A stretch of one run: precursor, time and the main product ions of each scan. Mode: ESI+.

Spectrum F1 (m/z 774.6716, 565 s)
88.1129	9
184.0764	4
264.2635	1
369.3480	4
453.3966	3
489.3858	1
515.4249	1
520.5163	1
689.5333	1
689.5851	1
715.4567	4
756.5573	1
756.7207	8
757.6318	5
774.6728	100

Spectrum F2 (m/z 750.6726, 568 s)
88.1134	26
439.3669	1
451.3792	3
453.3914	3
465.3965	1
477.3951	5
479.4015	3
491.4050	2
493.4329	3
505.4244	2
507.4373	1
521.4578	3
549.4897	14
561.4919	1
563.5184	1
575.4885	2
577.5115	1
589.5201	1
603.5286	2
748.3316	1
750.6627	100

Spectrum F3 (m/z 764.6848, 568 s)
101.1129	1
102.1285	17
135.1199	1
237.2196	1
464.3929	1
465.3939	4
465.4287	1
467.4075	4
491.3907	1
491.4129	1
493.4227	17
519.4384	9
521.4532	10
547.4647	16
549.4831	2
575.5023	4
577.4886	1
579.5320	19
605.5401	1
607.4000	1
663.4299	1
663.4643	3
663.5763	1
702.6168	1
747.6261	1
747.6494	1
747.7371	2
764.6741	100

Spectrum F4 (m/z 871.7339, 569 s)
277.2172	3
551.4882	1
575.4891	1
577.5189	6
589.4802	7
591.4935	1
615.4976	12
811.4693	1
871.7260	100

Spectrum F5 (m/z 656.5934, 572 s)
161.1269	5
175.1453	8
243.2107	4
309.0434	19
369.3492	100
439.3785	6
467.4132	10
579.3312	3
591.3686	15
621.3951	3
639.4127	5
639.5947	5
656.5972	50

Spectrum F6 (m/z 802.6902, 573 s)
263.2366	1
503.4000	5
505.4302	11
507.4424	8
517.4166	2
519.4426	2
520.5119	3
522.5191	5
528.4197	2
531.4434	2
538.5323	2
540.5333	2
543.4421	2
545.4658	2
557.4517	2
561.4992	2
578.5256	5
579.5278	4
585.4785	3
599.5016	4
599.5274	2
601.5235	6
744.5977	2
744.6323	2
767.6489	1
784.7500	5
785.6487	4
802.6862	100

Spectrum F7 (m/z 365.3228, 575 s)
81.0717	4
86.0680	1
86.0987	1
141.0675	2
143.0804	1
145.0957	1
149.0218	3
157.0992	1
157.1039	3
167.0863	1
169.1028	2
171.1102	2
183.1179	4
185.1260	2
197.1405	2
203.0531	1
211.1408	1
213.1632	2
225.1561	1
239.1779	5
241.1832	2
242.9839	1
253.2031	4
260.9674	1
264.1463	1
320.2731	2
320.2955	10
365.3211	100

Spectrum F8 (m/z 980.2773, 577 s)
147.0658	1
207.0317	2
221.0842	6
266.9981	1
281.0508	13
295.1028	3
326.9655	1
341.0179	7
355.0697	13
369.1225	2
400.9848	1
415.0372	4
429.0885	20
503.1076	17
963.2501	4
977.1354	1
980.2750	100

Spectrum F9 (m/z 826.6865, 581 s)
161.1309	1
523.4628	1
525.3984	3
527.4057	9
529.4158	5
553.4024	1
575.4996	1
577.5150	1
603.5304	29
809.7214	1
821.6537	4
826.6938	100

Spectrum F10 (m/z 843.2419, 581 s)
223.0633	4
261.2191	3
281.0567	3
355.0645	10
371.0991	5
372.0987	3
429.0873	4
543.4276	5
545.4540	100
546.4592	36
547.4678	29
548.4713	10
571.4653	19
572.4572	3
572.4827	6
573.4904	6
597.4792	11
599.5027	52
600.5024	18
601.5226	3
602.5229	4
807.6857	4
808.6652	3
825.6694	6
825.6973	21
826.6946	18
826.7295	4
843.2443	22

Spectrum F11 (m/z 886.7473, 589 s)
88.1110	1
313.2732	2
551.5084	2
573.4800	1
575.4970	26
577.5150	22
587.4501	1
587.4840	1
589.4792	2
599.5002	5
601.5186	4
603.5226	2
869.7227	11
886.7379	100

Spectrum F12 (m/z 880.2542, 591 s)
73.0442	6
281.0481	9
281.0682	10
299.0934	10
341.0170	17
355.0599	35
356.0771	6
357.0811	12
371.1047	17
372.0998	11
373.0950	6
373.1159	11
415.0361	13
429.0843	10
445.1076	8
446.1117	24
559.4570	14
559.4821	10
561.4836	29
599.5100	9
623.5190	16
797.6296	7
797.6686	19
797.6962	9
798.6526	35
798.6899	13
863.7103	19
880.2502	100

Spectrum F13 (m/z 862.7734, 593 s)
88.1130	14
313.2739	4
547.4745	4
549.4853	19
551.5016	100
575.5013	41
577.5179	48
589.4876	7
603.5283	15
845.7223	24

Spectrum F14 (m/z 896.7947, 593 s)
261.2211	3
337.2709	4
338.2772	3
574.4880	8
575.4913	9
595.4702	4
596.4736	12
597.4824	33
598.4901	58
599.4965	84
600.5055	57
601.5092	64
602.5184	10
603.5272	11
624.5079	4
625.5106	5
861.7194	10
878.7338	3
879.7333	100

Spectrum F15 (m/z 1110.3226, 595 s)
69.0450	2
71.0614	11
71.0716	4
74.0987	3
823.6973	3
1110.3083	100

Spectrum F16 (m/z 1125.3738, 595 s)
88.1130	20
899.7019	2
949.7356	3
1125.3804	100

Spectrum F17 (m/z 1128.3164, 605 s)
147.0647	1
207.0317	1
221.0837	4
266.9980	1
281.0513	6
295.1027	2
341.0177	3
355.0699	13
369.1192	1
415.0376	2
429.0885	15
489.0522	1
503.1063	5
577.1233	2
651.1431	1
1111.2875	5
1124.7109	1
1128.3130	100

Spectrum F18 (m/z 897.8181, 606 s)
261.2207	5
287.2360	5
313.2690	4
337.2740	6
338.2758	3
339.2882	5
549.4857	6
550.4895	8
573.4834	4
574.4883	8
575.5026	37
576.5056	62
597.4865	29
598.4897	59
599.5021	46
600.5051	83
601.5173	35
602.5204	68
603.5302	4
604.5356	9
623.5029	11
624.5052	27
625.5173	7
626.5196	16
652.5327	5
862.7341	12
880.7444	100
894.9018	5

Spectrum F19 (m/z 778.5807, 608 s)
116.1435	100
221.0496	15
417.0384	4
431.0879	4
473.3381	9
711.7217	11
725.6153	5
729.6815	5
743.6161	52
743.6462	21
761.6563	4
761.7510	16
761.7802	8
778.5734	77

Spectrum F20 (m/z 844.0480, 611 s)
184.0695	39
264.2473	15
547.4551	44
547.4777	100
548.4760	44
825.8576	82

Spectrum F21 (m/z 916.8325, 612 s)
59.0626	1
88.1133	11
264.2658	1
601.5135	2
603.5308	6
605.5507	22
612.6084	1
617.5245	1
856.7354	1
899.7661	6
904.7529	2
916.8227	100

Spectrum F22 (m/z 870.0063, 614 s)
88.1106	8
237.2403	14
264.2640	58
265.2715	22
572.5047	64
575.4872	64
588.6001	22
589.5987	43
599.5198	66
601.5198	88
782.5768	100
833.8229	26
855.7142	52

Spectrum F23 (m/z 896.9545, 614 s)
293.2232	4
311.2355	6
313.2736	9
549.4844	16
551.5027	100
575.5026	40
577.5178	27
597.4844	14
599.5023	22
601.5209	7
623.5023	59
625.5191	6
879.7449	35

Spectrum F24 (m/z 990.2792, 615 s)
59.0652	5
207.0362	5
223.0639	20
224.0579	5
266.9968	3
281.0426	4
281.0539	11
281.0846	6
282.0580	6
297.0835	10
341.0264	21
355.0539	3
355.0676	20
355.0838	9
356.0692	14
371.0809	3
371.1072	33
372.0958	18
429.0781	21
430.0958	5
445.1233	22
446.1085	9
519.1219	2
904.7151	13
904.7640	8
905.7225	30
973.7942	3
990.2725	100

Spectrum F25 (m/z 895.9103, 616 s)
88.1122	47
89.1133	18
311.2332	14
549.4987	18
550.4938	41
551.4951	68
574.4891	15
575.4903	34
576.5004	28
577.5425	45
578.5231	29
579.5399	23
580.5426	19
598.4888	19
599.5165	27
600.4918	27
603.5164	15
827.7216	100
829.7396	32
860.7189	18
878.7225	40
878.7608	14
892.8563	19

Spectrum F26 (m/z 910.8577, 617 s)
203.1770	5
262.2523	7
269.2256	4
287.2377	7
327.2901	5
339.2828	5
563.4986	14
577.5197	13
589.5170	100
591.5377	18
601.5189	5
611.4976	19
612.6060	15
613.5146	19
623.5020	22
625.5145	10
630.6139	7
637.5193	12
651.5326	4
828.7236	12
875.7590	4
892.8491	85
893.7543	35
903.7430	6

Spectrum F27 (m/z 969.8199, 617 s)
88.1128	100
89.0728	7
89.1187	9
577.5110	6
903.7247	10
952.7810	5

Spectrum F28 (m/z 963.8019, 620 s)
132.1428	6
590.5000	12
590.5244	7
599.5034	6
603.5351	8
604.5463	7
615.5260	7
616.5256	10
664.5294	12
666.5635	6
676.5320	12
843.6707	10
853.7343	10
880.7515	10
881.7350	76
881.7610	25
881.7976	11
903.6937	100
903.7374	26
904.6993	9
905.7430	29
905.7690	6
919.7490	7
945.8450	9
945.8743	23
945.9214	8
946.7883	12
946.8310	12

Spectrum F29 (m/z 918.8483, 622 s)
88.1132	17
612.8843	8
613.8912	100
614.8943	33
918.8439	74

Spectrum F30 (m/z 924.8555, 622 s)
203.1785	6
269.2252	6
287.2365	11
313.2566	7
339.2878	11
341.3040	3
575.5012	6
577.5174	31
601.5164	11
603.5327	100
623.5032	14
625.5168	65
627.5331	17
651.5331	33
889.7630	5
907.7741	53
921.8417	4

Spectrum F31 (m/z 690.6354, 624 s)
161.1331	4
369.3521	46
370.3541	100
371.3575	58

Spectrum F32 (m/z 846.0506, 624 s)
217.1935	10
546.5554	50
549.4828	100
575.4926	51
575.5159	85
828.7906	41

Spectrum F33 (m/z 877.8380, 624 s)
575.4999	13
576.5056	51
577.5098	93
578.5156	100
579.5238	80
580.5270	64
601.5190	11
602.5224	50
603.5246	91
604.5279	83
605.5391	8
606.5393	6
842.7556	4
860.7678	32
874.9877	3

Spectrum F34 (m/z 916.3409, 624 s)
610.8705	9
611.8767	71
612.8834	67
613.8890	32
614.8889	4
916.3370	100

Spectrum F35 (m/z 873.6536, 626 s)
245.2235	4
263.2433	4
313.2740	7
550.4987	5
551.5021	14
552.5036	20
573.4847	19
574.4897	24
575.5067	89
576.5075	100
577.5184	42
578.5195	23
599.5027	38
600.5057	81
601.5188	39
602.5139	14
602.5427	6
603.5350	13
604.5113	3
838.7387	4
839.7946	4
855.8195	3
856.7437	50
857.7515	16

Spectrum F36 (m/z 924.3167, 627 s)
203.1799	2
269.2273	2
287.2342	2
313.2531	2
339.2899	2
341.3025	3
577.5166	40
579.5336	4
601.5211	1
603.5337	27
605.5480	7
623.5010	8
625.5161	14
627.5380	7
651.5329	12
907.7762	15
921.8432	1
924.3100	100

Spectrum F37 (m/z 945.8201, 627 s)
88.1126	100
89.0713	4
89.1160	12
577.5178	4
603.5344	5
641.5114	5
928.7913	4
942.8502	5

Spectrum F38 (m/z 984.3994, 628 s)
88.1133	15
100.1143	2
102.0953	2
102.1290	38
281.0506	3
281.0613	4
283.0465	3
295.1008	4
297.0984	3
342.0114	3
343.0105	4
355.0630	9
356.0720	4
357.0647	3
359.0665	2
417.0438	7
430.0889	6
431.0893	17
432.0816	2
505.0961	5
506.1181	5
984.3938	100

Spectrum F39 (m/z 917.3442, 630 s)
611.8762	4
612.8836	53
613.8907	30
614.8943	2
917.3432	100

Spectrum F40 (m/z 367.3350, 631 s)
88.1127	95
89.1169	28
95.0870	3
131.0820	3
145.1027	3
147.1192	3
159.1184	5
161.1335	3
185.1348	3
199.1431	3
213.1716	3
217.1928	3
227.1824	5
239.1905	4
241.1948	6
255.2129	5
367.3376	100

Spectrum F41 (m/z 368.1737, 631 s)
88.1123	100
89.1126	35
89.1225	19
90.1172	9
133.1042	5
135.1146	5
160.1193	8
161.1300	8
190.1655	6
203.1841	12
214.1676	9
241.2097	10
323.3152	15

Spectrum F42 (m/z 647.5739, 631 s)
123.1176	1
191.1780	1
241.1987	1
279.2296	1
299.2922	1
359.2861	9
365.3240	12
367.3365	13
369.3552	15
441.2839	3
629.6347	8
647.5788	100

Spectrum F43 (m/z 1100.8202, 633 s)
266.9933	7
281.0484	15
281.0656	12
341.0090	20
341.0222	24
355.0728	66
356.0635	27
371.1051	100
372.1035	14
429.0862	26
429.1076	3
445.1158	47
445.1387	15
519.1208	13
850.7651	13
850.8125	8
855.7001	13
856.7730	17
881.7683	22
882.7367	9
957.7759	13
1047.7295	9
1056.7191	14

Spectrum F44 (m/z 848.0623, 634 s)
547.4637	24
548.5143	8
549.4730	69
550.4844	73
551.4899	73
551.5103	24
551.5349	24
573.4935	92
574.4810	100
574.5108	37
575.4742	8
575.4969	57
577.5363	17
602.5315	43

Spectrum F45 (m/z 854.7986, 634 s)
551.4951	2
552.5026	4
553.5093	11
554.5135	12
555.5038	2
555.5257	3
577.5257	1
578.5212	6
579.5258	18
580.5261	22
581.5337	15
608.5847	1
609.5425	1
609.5850	1
837.7794	1
854.7951	100

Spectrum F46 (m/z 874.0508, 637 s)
263.2455	4
264.2380	4
544.4744	7
551.4972	10
573.4901	10
574.4836	23
575.4672	9
575.5038	74
576.5070	100
577.5200	50
578.5182	9
578.5362	15
591.5237	6
599.5059	32
600.5033	80
601.5120	46
602.5264	34
603.5364	10
616.6309	10
838.7568	5
856.7408	22
856.7565	7
856.7819	8
856.8157	5
856.8521	6
857.7405	7
857.7865	4
870.9850	8

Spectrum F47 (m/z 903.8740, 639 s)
576.5069	4
577.5180	3
578.5210	6
601.5182	37
602.5220	61
603.5332	68
604.5360	100
605.5500	33
606.5522	56
629.5497	5
630.5529	11
868.7831	4
886.7930	23
900.9305	3

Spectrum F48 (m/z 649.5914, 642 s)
81.0717	1
135.1154	1
149.1293	1
161.1246	1
189.1623	1
201.1579	1
203.1762	1
233.2292	1
257.2324	1
285.2549	1
287.2708	1
301.2867	1
321.2829	1
347.2923	1
361.3096	11
369.3491	15
373.3112	6
387.3112	1
387.3256	1
401.3555	1
415.3577	1
427.3559	1
441.3762	1
455.3892	1
469.4046	1
523.4613	1
647.4849	1
649.5897	100

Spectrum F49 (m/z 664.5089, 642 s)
147.1166	8
161.1361	7
277.2172	4
328.0731	5
369.3493	100
370.3154	4
383.1384	4
495.2500	8
495.2739	11
496.2499	8
496.2729	15
551.3128	3
552.2985	7
552.3209	11
552.3477	13
608.3805	9
608.4008	32
629.5356	9
647.4349	7

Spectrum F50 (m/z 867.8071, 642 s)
537.4913	1
538.4971	1
551.5003	3
552.5050	7
553.5173	1
563.5353	1
564.4949	2
564.5169	1
565.4974	1
565.5289	2
566.5258	5
567.5289	7
568.5256	5
578.5023	1
578.5269	1
579.5215	5
580.5385	5
581.5415	1
591.5204	1
592.5304	4
593.5414	9
594.5494	14
606.5362	1
607.5504	1
607.5725	2
608.5647	1
850.7820	2
867.8074	100

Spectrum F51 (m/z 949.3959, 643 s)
88.1112	8
301.1382	19
577.5193	6
605.5642	5
606.5449	2
612.8870	22
613.8921	10
627.5515	3
629.5462	5
643.9453	3
644.9197	5
644.9470	35
645.9354	16
645.9669	2
655.5785	3
889.3665	4
905.5904	5
949.4042	100

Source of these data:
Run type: pooled QC
Method: positive mode QTOF
Study: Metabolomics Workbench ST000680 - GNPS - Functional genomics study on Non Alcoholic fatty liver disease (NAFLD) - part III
